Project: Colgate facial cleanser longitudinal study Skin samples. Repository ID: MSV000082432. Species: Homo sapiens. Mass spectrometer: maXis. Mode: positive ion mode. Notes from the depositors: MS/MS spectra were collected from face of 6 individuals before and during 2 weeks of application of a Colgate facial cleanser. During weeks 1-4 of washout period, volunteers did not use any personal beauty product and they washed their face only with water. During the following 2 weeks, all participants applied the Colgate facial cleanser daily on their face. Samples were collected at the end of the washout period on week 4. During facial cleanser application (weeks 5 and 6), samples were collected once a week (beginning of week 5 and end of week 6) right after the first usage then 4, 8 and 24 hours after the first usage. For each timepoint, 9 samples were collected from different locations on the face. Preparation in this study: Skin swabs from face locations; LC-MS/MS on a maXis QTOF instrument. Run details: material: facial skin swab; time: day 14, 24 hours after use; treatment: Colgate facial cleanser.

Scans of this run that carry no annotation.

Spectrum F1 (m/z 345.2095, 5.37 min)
93.0644 933 / 163.0746 2267 / 199.1266 975 / 240.2317 5698 / 241.2267 1119 / 327.1953 10000 / 328.2007 2281 / 329.1924 1105 / 343.2903 1177 / 345.2078 3271

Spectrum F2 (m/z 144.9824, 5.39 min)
103.9540 3005 / 121.9659 7344 / 133.9595 880 / 144.9807 10000

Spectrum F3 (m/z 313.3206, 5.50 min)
149.0602 230 / 169.0620 95 / 268.2602 4722 / 269.2643 919 / 313.3175 10000

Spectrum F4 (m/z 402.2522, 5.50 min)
89.0599 602 / 133.0932 572 / 151.1003 2491 / 171.1102 298 / 243.2432 316 / 305.2665 10000 / 306.2690 2074 / 307.2635 507 / 322.2930 1538 / 323.3014 542

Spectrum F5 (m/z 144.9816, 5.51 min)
85.8651 546 / 121.9656 6436 / 144.9799 10000

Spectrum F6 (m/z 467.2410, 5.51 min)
305.2784 693 / 327.2569 10000 / 328.2567 1355 / 385.3036 471 / 387.2530 461 / 407.2125 6709 / 408.2155 1387 / 423.1737 673 / 424.1748 466 / 448.2731 522

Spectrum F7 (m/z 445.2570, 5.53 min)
89.0594 737 / 133.0870 597 / 151.0977 1262 / 195.1199 1260 / 305.2661 10000 / 306.2690 1661 / 349.2922 9360 / 350.2985 2053 / 366.3180 1576 / 385.2176 711

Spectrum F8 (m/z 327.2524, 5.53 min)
95.0870 1218 / 98.0600 1702 / 152.0600 1747 / 163.0733 1632 / 207.1754 1310 / 253.1466 1218 / 267.2728 1471 / 268.2625 5933 / 278.2984 1265 / 327.2481 10000

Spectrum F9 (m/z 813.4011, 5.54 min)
97.0296 1296 / 327.2486 5562 / 328.2557 1326 / 371.2734 4639 / 407.2127 2766 / 409.2152 1599 / 429.1889 10000 / 430.1780 2103 / 451.2337 1355 / 733.4502 4697

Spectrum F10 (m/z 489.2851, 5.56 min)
133.0836 724 / 177.1135 336 / 195.1232 1823 / 239.1469 779 / 349.2930 10000 / 350.2937 2566 / 351.2959 293 / 393.3253 540 / 410.3522 607 / 429.2491 451

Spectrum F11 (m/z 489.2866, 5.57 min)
89.0606 439 / 133.0878 950 / 151.1015 500 / 195.1245 1730 / 239.1483 521 / 349.2967 10000 / 350.2966 1432 / 393.3248 2280 / 410.3496 1346 / 429.2434 612

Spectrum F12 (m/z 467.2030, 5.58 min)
221.1355 2201 / 273.1754 3303 / 292.1980 2037 / 344.2205 2554 / 385.2932 5083 / 387.2482 7119 / 388.2595 1826 / 389.2685 1851 / 420.2087 2178 / 467.2030 10000

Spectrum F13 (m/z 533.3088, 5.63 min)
133.0860 907 / 239.1484 1541 / 283.1757 542 / 393.3224 10000 / 394.3248 2340 / 437.3504 1266 / 454.3740 3748 / 455.2316 387 / 455.3840 1244 / 474.2880 526

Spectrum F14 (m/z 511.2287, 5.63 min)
209.1110 1080 / 233.0669 1300 / 273.1692 851 / 279.1971 793 / 317.1938 822 / 337.2675 918 / 431.2777 10000 / 432.2869 1884 / 433.2657 994 / 511.2269 9272

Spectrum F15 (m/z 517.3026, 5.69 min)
89.0598 433 / 133.0872 1588 / 177.1123 629 / 221.1373 402 / 227.2012 509 / 283.1733 1598 / 437.3439 10000 / 438.3466 1926 / 439.3503 532 / 517.2975 6875

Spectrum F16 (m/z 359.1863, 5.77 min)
121.1040 1879 / 148.9895 10000 / 149.9916 1611 / 166.9985 1744 / 219.1382 2483 / 251.2062 2583 / 256.1832 1443 / 298.2076 2013 / 321.0367 1577 / 341.2077 1477

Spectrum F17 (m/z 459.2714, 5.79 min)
133.0855 3054 / 135.1032 2546 / 177.1548 2437 / 221.1580 2727 / 247.0082 2981 / 319.2914 3528 / 363.3115 10000 / 369.1640 4836 / 371.1563 3528 / 440.3237 2583

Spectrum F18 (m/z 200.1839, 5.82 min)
114.0932 10000 / 123.1163 5000 / 128.1101 6104 / 129.1099 4473 / 143.1162 6998 / 156.1363 5106 / 163.1462 6315 / 181.1605 9105 / 182.1503 4317 / 187.1159 5053

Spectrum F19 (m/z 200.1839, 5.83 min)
100.0724 2491 / 114.0903 10000 / 115.0811 2603 / 128.1040 4425 / 142.1210 7510 / 165.0992 4090 / 181.1606 4348 / 182.1512 2714 / 196.1698 3867 / 198.1827 3382

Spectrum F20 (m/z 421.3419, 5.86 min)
89.0566 908 / 133.0877 891 / 163.1091 1122 / 180.9905 924 / 271.1942 1139 / 296.2871 875 / 318.2736 1155 / 363.3300 2030 / 387.2513 1023 / 421.3441 10000

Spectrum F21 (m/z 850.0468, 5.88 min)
359.9502 320 / 451.9546 351 / 543.9623 581 / 563.9665 607 / 655.9824 414 / 675.9932 850 / 808.0024 10000 / 809.0056 1786 / 810.0250 323 / 850.0443 4224

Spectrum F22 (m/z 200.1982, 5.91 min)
153.0950 1113 / 181.0432 1095 / 184.1124 1040 / 200.2011 10000

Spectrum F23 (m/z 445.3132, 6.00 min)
93.0682 10000 / 117.0718 5521 / 133.0994 4897 / 171.0872 7084 / 217.1994 5833 / 283.2002 5000 / 325.2505 4791 / 327.2013 4586 / 340.2565 6144 / 426.3484 6665

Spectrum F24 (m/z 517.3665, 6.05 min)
89.0581 822 / 115.1068 548 / 133.0824 1403 / 159.0866 682 / 188.1062 484 / 283.1702 542 / 354.2404 440 / 436.2394 510 / 515.3123 797 / 517.3714 10000

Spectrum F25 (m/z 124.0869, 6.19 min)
105.9549 1519 / 124.0873 10000

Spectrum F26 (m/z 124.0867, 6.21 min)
123.9447 717 / 123.9697 1478 / 124.0356 1317 / 124.0872 10000

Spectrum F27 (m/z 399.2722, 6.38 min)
251.1619 338 / 283.2649 314 / 296.2974 911 / 297.3083 470 / 299.1087 306 / 299.1595 565 / 323.2608 418 / 380.2365 231 / 397.3293 279 / 399.2725 10000

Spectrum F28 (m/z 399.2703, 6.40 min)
151.1445 1298 / 254.2563 1544 / 281.2363 2214 / 296.2925 10000 / 297.2954 1633 / 299.1610 1499 / 341.2755 1276 / 352.3304 1722 / 381.3102 1566 / 397.2498 1499

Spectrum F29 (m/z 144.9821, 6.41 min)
85.0615 1769 / 103.9586 1576 / 121.9661 10000 / 122.9724 1479 / 131.9607 1222 / 131.9834 515 / 144.9791 6592

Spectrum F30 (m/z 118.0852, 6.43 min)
104.3453 402 / 118.0856 10000
